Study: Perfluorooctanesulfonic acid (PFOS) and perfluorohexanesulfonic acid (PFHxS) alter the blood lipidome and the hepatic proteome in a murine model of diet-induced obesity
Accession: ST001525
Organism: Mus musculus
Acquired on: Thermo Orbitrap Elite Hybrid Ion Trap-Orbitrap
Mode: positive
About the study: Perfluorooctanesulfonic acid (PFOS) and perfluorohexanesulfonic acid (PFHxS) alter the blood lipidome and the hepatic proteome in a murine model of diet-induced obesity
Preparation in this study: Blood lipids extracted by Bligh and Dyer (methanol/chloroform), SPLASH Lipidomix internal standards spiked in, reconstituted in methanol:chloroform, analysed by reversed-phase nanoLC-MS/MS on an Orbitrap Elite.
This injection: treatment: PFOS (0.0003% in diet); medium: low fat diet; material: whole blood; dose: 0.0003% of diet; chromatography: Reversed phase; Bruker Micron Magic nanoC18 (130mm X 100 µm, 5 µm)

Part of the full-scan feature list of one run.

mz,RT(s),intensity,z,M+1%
783.165,2707,1.5e5,1,58
855.204,2707,8.2e4,1,73
911.212,2707,6.3e4,1,82
492.052,2707,2.2e4,-,-
985.231,2707,1.6e4,1,90
1151.278,2711,9.4e4,1,102
577.125,2711,8.3e4,-,-
1225.297,2711,7.2e4,1,110
418.996,2711,5.9e4,1,29
815.212,2711,5.9e4,1,74
1259.324,2711,3.6e4,1,110
913.192,2711,2.7e4,1,77
638.092,2711,2.3e4,-,-
1299.316,2711,2.1e4,1,122
873.199,2711,2.0e4,-,-
963.250,2715,3.2e5,1,89
1003.242,2715,2.8e5,1,93
1037.268,2715,1.0e5,1,94
1185.305,2715,1.0e5,1,115
537.534,2715,8.7e4,1,34
1077.260,2715,7.2e4,1,95
967.246,2715,6.2e4,-,-
947.218,2715,2.7e4,1,84
1133.268,2715,1.7e4,1,110
760.583,2715,1.5e4,1,47
352.340,2720,2.7e5,1,13
543.099,2724,6.3e5,1,40
369.085,2724,2.2e4,-,-
521.117,2728,1.6e5,1,29
505.087,2728,4.1e4,1,32
653.123,2728,2.4e4,1,57
857.184,2733,3.2e4,-,-
639.090,2733,1.5e4,-,-
483.133,2745,8.1e4,1,26
907.257,2745,4.5e4,-,-
858.184,2745,2.2e4,1,71
480.205,2745,1.8e4,-,-
601.308,2745,1.7e4,1,40
543.135,2749,1.6e4,-,-
527.158,2783,4.0e4,1,30
781.185,2787,8.1e4,1,66
908.256,2787,3.1e4,-,-
617.117,2791,2.5e5,1,42
381.297,2791,3.7e4,1,22
620.115,2791,2.5e4,1,25
667.175,2795,5.5e5,1,57
651.144,2795,3.6e5,1,50
685.188,2795,2.5e4,-,-
653.122,2795,1.8e4,-,-
857.184,2799,3.2e4,1,73
415.073,2799,2.0e4,1,26
373.103,2825,2.7e4,-,-
463.130,2825,2.3e4,1,24
445.120,2829,2.9e6,1,44
707.168,2829,2.8e6,1,65
358.067,2829,3.9e5,-,-
702.213,2829,3.9e5,1,56
374.097,2829,3.7e4,1,11
449.113,2829,3.0e4,-,-
723.140,2829,1.8e4,1,57
495.266,2837,3.7e4,-,-
557.151,2854,6.9e4,1,36
929.224,2862,1.9e6,1,84
963.250,2862,1.1e6,1,92
1003.242,2862,5.8e5,1,87
998.287,2862,1.8e5,1,92
906.258,2862,1.6e5,1,76
1151.279,2862,1.4e5,1,101
855.205,2862,1.4e5,1,68
911.213,2862,1.0e5,1,84
947.218,2862,9.7e4,1,89
1077.260,2862,7.0e4,1,93
1225.297,2862,5.9e4,1,114
1072.305,2862,2.9e4,1,85
913.192,2862,2.5e4,1,91
1220.343,2862,2.4e4,1,110
767.134,2862,2.4e4,1,72
1128.313,2862,2.2e4,1,81
728.142,2862,2.2e4,-,-
1133.267,2862,2.2e4,1,99
837.194,2862,2.0e4,1,75
1299.317,2862,1.9e4,1,105
878.196,2862,1.8e4,1,36
765.155,2862,1.8e4,-,-
788.614,2862,1.7e4,1,48
980.276,2862,1.6e4,1,89
663.453,2866,8.1e5,1,40
924.269,2866,5.9e5,1,83
617.118,2866,5.6e5,1,42
764.573,2866,1.6e5,1,51
607.390,2866,1.6e5,1,35
612.163,2866,1.0e5,-,-
685.434,2866,9.3e4,1,39
1146.324,2866,5.1e4,1,109
850.250,2866,3.9e4,1,76
565.565,2866,3.1e4,-,-
543.136,2879,5.5e4,1,35
551.327,2879,4.7e4,1,41
364.357,2879,2.3e4,-,-
929.266,2883,3.1e4,-,-
601.177,2883,2.5e4,1,50
857.184,2887,1.2e5,1,75
852.229,2887,2.0e4,1,82
360.063,2936,1.9e4,-,-
889.232,2948,3.6e6,1,89
400.985,2948,8.3e5,1,23
373.098,2948,7.1e5,1,4
595.137,2948,4.8e5,1,40
873.200,2948,2.7e5,1,79
612.164,2948,1.9e5,1,43
402.964,2948,1.1e5,1,27
654.142,2948,4.4e4,-,-
620.115,2948,4.2e4,-,-
650.177,2948,3.3e4,1,48
489.091,2948,2.5e4,-,-
929.265,2948,2.0e4,-,-
636.161,2948,1.7e4,-,-
355.070,2952,2.8e7,1,35
359.063,2952,2.1e5,1,4
369.122,2952,1.1e5,1,18
373.104,2952,6.5e4,-,-
352.340,2973,8.6e5,-,-
433.082,2977,4.4e5,-,-
557.151,2977,8.4e4,1,33
401.021,2988,2.3e4,-,-
397.117,2988,1.7e4,-,-
429.089,2992,3.1e7,1,42
445.120,2992,1.3e7,1,43
469.099,2992,9.3e5,-,-
353.344,2992,1.3e5,1,9
413.058,2992,4.7e4,1,22
460.951,2992,3.6e4,1,36
369.352,2992,3.5e4,-,-
401.342,2992,3.5e4,-,-
369.086,2992,3.3e4,-,-
368.389,2992,2.0e4,-,-
434.082,2996,5.5e4,-,-
354.337,2996,1.8e4,-,-
489.056,3000,1.4e6,1,31
418.995,3000,2.6e5,-,-
449.113,3000,1.5e5,1,17
443.105,3000,3.7e4,1,26
367.992,3004,2.6e5,1,20
374.097,3004,7.8e4,-,-
420.992,3004,4.8e4,1,28
374.080,3004,2.6e4,-,-
415.037,3012,5.0e6,1,32
475.003,3012,2.9e5,1,34
1225.298,3012,2.0e5,1,120
1259.325,3012,1.8e5,1,93
631.113,3012,1.4e5,1,40
595.137,3012,1.3e5,1,56
382.044,3012,1.0e5,1,19
947.218,3012,1.0e5,1,83
541.120,3012,1.0e5,1,29
357.049,3012,1.0e5,-,-
523.133,3012,9.2e4,-,-
617.118,3012,6.5e4,-,-
399.005,3012,6.5e4,-,-
419.995,3012,6.3e4,-,-
1299.317,3012,6.0e4,1,91
1097.257,3012,5.8e4,1,60
633.149,3012,5.8e4,-,-
419.031,3012,5.7e4,-,-
358.071,3012,5.3e4,-,-
1095.256,3012,4.6e4,1,87
729.141,3012,4.1e4,-,-
433.064,3012,4.0e4,-,-
768.173,3012,4.0e4,1,66
786.129,3012,4.0e4,1,49
685.203,3012,3.9e4,-,-
491.035,3012,3.8e4,-,-
1334.344,3012,3.6e4,1,104
449.121,3012,3.5e4,-,-
452.077,3012,3.1e4,-,-
1021.236,3012,2.8e4,-,-
550.628,3012,2.7e4,-,-
1061.228,3012,2.5e4,1,68
537.227,3012,2.4e4,-,-
504.594,3012,2.0e4,-,-
781.188,3015,4.1e7,1,73
503.108,3015,3.2e7,1,50
610.184,3015,2.4e7,1,59
741.195,3015,2.1e7,1,74
776.233,3015,1.4e7,1,74
577.126,3015,6.3e6,1,46
467.102,3015,6.1e6,1,32
593.158,3015,5.8e6,1,49
519.139,3015,4.2e6,1,41
615.139,3015,3.9e6,1,45
725.164,3015,3.6e6,1,67
359.028,3015,2.5e6,1,18
1112.288,3015,1.6e6,1,87
1111.287,3015,1.4e6,-,-
815.213,3015,1.3e6,1,74
963.250,3015,1.3e6,1,92
929.224,3015,1.2e6,1,78
1003.242,3015,7.5e5,1,89
1037.268,3015,6.3e5,1,94
832.239,3015,5.6e5,1,75
